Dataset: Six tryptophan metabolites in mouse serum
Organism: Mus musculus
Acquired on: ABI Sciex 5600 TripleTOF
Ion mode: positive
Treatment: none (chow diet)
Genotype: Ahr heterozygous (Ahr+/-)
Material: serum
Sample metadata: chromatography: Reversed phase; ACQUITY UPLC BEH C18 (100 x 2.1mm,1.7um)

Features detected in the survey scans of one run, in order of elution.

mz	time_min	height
384.2524	17.96	6.9e2
60.0447	17.96	5.7e2
575.5023	17.96	3.5e2
785.1219	18.00	1.0e3
799.5967	18.00	8.5e2
771.6164	18.04	6.3e2
228.1948	18.04	5.7e2
390.0100	18.04	2.1e2
848.6067	18.09	1.5e3
496.3320	18.09	1.5e3
828.0807	18.09	1.3e3
413.7847	18.09	1.2e3
391.2800	18.09	8.1e2
821.6411	18.09	6.9e2
752.5639	18.13	1.6e3
335.1657	18.13	1.5e3
319.1936	18.13	1.3e3
197.1539	18.13	1.2e3
686.4355	18.13	1.2e3
863.6258	18.13	1.0e3
856.5636	18.13	6.9e2
790.5461	18.17	1.7e3
334.1596	18.17	1.1e3
685.4323	18.17	1.0e3
211.1669	18.17	1.0e3
425.7933	18.17	8.2e2
742.5679	18.17	8.1e2
387.5723	18.17	3.9e2
834.6506	18.22	1.7e3
319.1620	18.22	1.6e3
796.5678	18.22	1.5e3
820.8738	18.22	1.3e3
420.2609	18.22	1.2e3
578.4150	18.22	1.1e3
398.3340	18.22	1.1e3
97.9975	18.22	7.0e2
118.0859	18.22	5.1e2
363.1819	18.22	5.0e2
421.2648	18.26	1.7e3
825.5624	18.26	8.4e2
